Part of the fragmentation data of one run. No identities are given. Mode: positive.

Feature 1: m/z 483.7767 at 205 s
* (89.061,34)
* (90.059,16)
* (104.044,14)
* (133.085,100)
* (149.095,16)
* (177.109,73)
* (199.126,18)
* (221.140,22)
* (244.153,20)
* (252.189,17)
* (254.143,14)
* (283.171,17)
* (472.797,20)
* (481.255,14)

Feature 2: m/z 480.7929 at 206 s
* (80.054,13)
* (89.056,36)
* (103.038,38)
* (133.086,100)
* (155.103,21)
* (161.011,13)
* (175.101,13)
* (177.114,63)
* (210.111,13)
* (228.122,20)
* (243.128,14)
* (309.188,19)
* (422.251,14)
* (460.239,26)

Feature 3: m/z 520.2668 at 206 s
* (89.062,66)
* (133.087,64)
* (177.111,74)
* (193.052,50)
* (221.137,38)
* (222.011,41)
* (240.110,48)
* (276.059,38)
* (333.061,67)
* (467.271,38)
* (473.198,40)
* (476.221,69)
* (517.283,100)
* (517.787,38)

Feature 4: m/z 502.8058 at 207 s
* (89.060,37)
* (117.090,9)
* (133.086,100)
* (135.098,10)
* (166.094,13)
* (177.113,69)
* (178.117,10)
* (199.127,21)
* (221.139,19)
* (243.160,11)
* (265.167,15)
* (441.273,14)
* (494.308,15)
* (501.254,13)

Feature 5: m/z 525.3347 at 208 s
* (100.075,53)
* (133.087,65)
* (181.057,41)
* (221.141,43)
* (265.163,41)
* (266.188,54)
* (287.171,44)
* (311.097,45)
* (321.169,46)
* (423.190,55)
* (486.063,42)
* (508.239,43)
* (516.837,60)
* (523.300,100)

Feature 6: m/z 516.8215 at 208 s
* (133.086,89)
* (147.100,33)
* (161.118,25)
* (166.100,29)
* (167.113,26)
* (177.111,100)
* (188.097,47)
* (205.143,48)
* (221.145,40)
* (259.082,26)
* (309.239,26)
* (509.803,42)
* (514.186,31)
* (515.308,33)

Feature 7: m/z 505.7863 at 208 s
* (89.061,42)
* (117.092,25)
* (133.088,100)
* (178.089,21)
* (178.117,26)
* (182.057,24)
* (187.124,42)
* (193.047,73)
* (193.104,20)
* (237.078,25)
* (237.140,26)
* (239.148,24)
* (300.206,20)
* (410.225,21)

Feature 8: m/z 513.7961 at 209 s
* (89.060,14)
* (102.069,20)
* (110.070,11)
* (124.079,9)
* (133.085,100)
* (146.096,9)
* (177.112,35)
* (207.122,9)
* (219.120,10)
* (221.136,22)
* (224.152,12)
* (309.194,11)
* (337.220,10)
* (397.260,16)

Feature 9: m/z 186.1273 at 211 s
* (74.951,16)
* (117.981,19)
* (127.098,17)
* (127.120,16)
* (128.093,10)
* (133.097,20)
* (163.114,100)
* (163.179,24)
* (169.121,27)
* (181.119,41)
* (186.131,89)

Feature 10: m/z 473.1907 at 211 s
* (123.075,17)
* (133.097,19)
* (155.098,22)
* (173.127,19)
* (210.108,23)
* (228.118,21)
* (243.117,18)
* (286.127,18)
* (318.684,21)
* (324.161,22)
* (405.232,19)
* (449.925,18)
* (470.290,18)
* (473.197,100)

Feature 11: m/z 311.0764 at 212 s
* (107.086,7)
* (108.044,7)
* (135.114,6)
* (155.073,12)
* (156.009,9)
* (156.076,8)
* (157.016,10)
* (218.020,7)
* (228.935,6)
* (245.106,8)
* (246.109,6)
* (269.070,5)
* (293.159,5)
* (311.081,100)

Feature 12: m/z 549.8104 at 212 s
* (89.058,88)
* (133.086,100)
* (134.093,19)
* (177.114,34)
* (193.048,65)
* (210.117,17)
* (237.075,29)
* (265.165,23)
* (325.124,22)
* (397.243,24)
* (449.703,22)
* (515.793,18)
* (541.268,18)
* (546.789,22)

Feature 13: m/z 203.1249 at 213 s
* (97.100,45)
* (111.119,40)
* (113.096,30)
* (117.071,43)
* (121.096,49)
* (139.115,60)
* (168.102,21)
* (185.118,100)
* (187.097,46)

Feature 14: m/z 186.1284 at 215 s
* (83.048,16)
* (89.043,16)
* (114.091,14)
* (116.059,20)
* (125.075,17)
* (127.132,23)
* (139.113,12)
* (145.108,33)
* (149.015,18)
* (149.090,18)
* (163.116,100)
* (163.936,14)
* (168.100,36)
* (181.123,11)

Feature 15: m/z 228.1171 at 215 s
* (142.955,71)
* (144.920,67)
* (155.108,70)
* (169.099,72)
* (171.086,86)
* (181.977,63)
* (192.153,62)
* (199.110,100)

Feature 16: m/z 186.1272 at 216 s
* (77.011,14)
* (93.037,16)
* (127.090,17)
* (139.107,6)
* (145.103,11)
* (158.120,18)
* (162.005,11)
* (163.115,100)
* (167.100,4)
* (168.127,6)
* (169.118,17)
* (181.116,17)
* (186.131,54)

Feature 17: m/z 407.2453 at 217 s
* (118.031,24)
* (130.079,19)
* (132.077,20)
* (133.086,68)
* (172.075,20)
* (175.101,22)
* (177.113,100)
* (188.098,22)
* (300.905,19)
* (309.183,23)
* (344.809,19)
* (358.162,22)
* (371.238,20)
* (405.223,21)

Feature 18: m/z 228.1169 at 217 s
* (135.080,13)
* (155.073,11)
* (159.943,8)
* (177.078,16)
* (177.959,9)
* (188.064,13)
* (209.978,13)
* (228.119,100)

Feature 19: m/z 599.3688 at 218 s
* (103.039,100)
* (143.105,40)
* (151.069,39)
* (209.117,54)
* (239.146,45)
* (258.149,35)
* (302.954,39)
* (339.205,35)
* (356.060,42)
* (362.257,36)
* (547.250,39)
* (573.286,48)
* (597.155,43)
* (597.859,45)

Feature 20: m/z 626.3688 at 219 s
* (87.044,18)
* (89.062,56)
* (131.067,24)
* (133.085,95)
* (168.107,18)
* (177.111,100)
* (193.052,27)
* (204.131,18)
* (221.137,65)
* (265.171,22)
* (325.127,26)
* (623.869,17)
* (624.364,21)
* (626.367,43)

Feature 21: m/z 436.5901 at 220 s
* (89.060,100)
* (117.089,26)
* (130.081,17)
* (131.070,18)
* (133.087,58)
* (144.072,24)
* (166.086,19)
* (177.116,72)
* (188.126,26)
* (276.156,15)
* (288.197,16)
* (355.722,16)
* (397.240,22)
* (400.139,16)

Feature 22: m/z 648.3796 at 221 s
* (89.061,61)
* (124.080,25)
* (133.084,100)
* (175.095,22)
* (177.112,82)
* (191.089,29)
* (221.136,41)
* (243.152,19)
* (265.160,34)
* (353.216,25)
* (419.773,18)
* (641.867,20)
* (646.873,24)
* (648.380,45)

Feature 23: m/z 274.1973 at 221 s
* (81.053,18)
* (97.063,21)
* (144.137,70)
* (188.129,100)
* (190.133,14)
* (199.154,17)
* (209.150,16)
* (236.905,11)
* (255.026,16)
* (256.204,16)
* (257.116,13)
* (258.153,10)
* (274.200,92)

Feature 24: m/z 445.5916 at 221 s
* (89.059,91)
* (90.065,23)
* (133.084,100)
* (135.098,16)
* (146.097,13)
* (155.100,45)
* (166.099,17)
* (177.113,51)
* (221.136,38)
* (262.120,14)
* (265.165,38)
* (327.202,15)
* (397.251,17)
* (427.213,15)

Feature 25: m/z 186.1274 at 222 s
* (77.006,12)
* (78.983,18)
* (85.095,10)
* (103.057,12)
* (127.093,49)
* (130.083,15)
* (139.119,15)
* (145.105,11)
* (162.106,12)
* (163.114,100)
* (164.121,42)

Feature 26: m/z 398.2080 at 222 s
* (143.105,6)
* (171.099,5)
* (182.161,6)
* (197.079,5)
* (201.121,8)
* (210.111,5)
* (210.146,8)
* (249.107,5)
* (268.148,7)
* (307.182,6)
* (380.297,5)
* (381.251,5)
* (383.274,11)
* (398.213,100)

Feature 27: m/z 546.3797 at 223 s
* (89.063,25)
* (101.059,41)
* (133.081,32)
* (221.133,28)
* (221.146,29)
* (229.148,25)
* (247.034,23)
* (258.989,25)
* (261.052,20)
* (529.355,64)
* (530.359,21)
* (538.824,34)
* (544.373,26)
* (546.383,100)

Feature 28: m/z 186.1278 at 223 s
* (127.092,9)
* (130.123,6)
* (145.105,11)
* (163.116,100)
* (163.942,5)
* (164.120,9)
* (168.101,5)
* (181.126,13)
* (186.127,43)

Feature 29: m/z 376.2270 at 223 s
* (103.073,11)
* (112.076,14)
* (135.117,16)
* (170.059,11)
* (188.129,100)
* (188.159,11)
* (194.083,12)
* (277.146,17)
* (315.977,11)
* (331.211,12)
* (358.223,51)
* (359.219,19)
* (363.734,19)
* (376.230,55)

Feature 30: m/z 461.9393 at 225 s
* (89.058,49)
* (102.071,19)
* (115.079,14)
* (130.100,15)
* (133.087,100)
* (134.090,17)
* (155.100,64)
* (177.111,51)
* (193.050,23)
* (211.117,16)
* (221.139,30)
* (222.141,16)
* (256.118,34)
* (283.178,33)

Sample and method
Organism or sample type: Homo sapiens
Mass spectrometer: maXis
Preparation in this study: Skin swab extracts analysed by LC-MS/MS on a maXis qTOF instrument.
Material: skin swab extract
Data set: skin swabs
MassIVE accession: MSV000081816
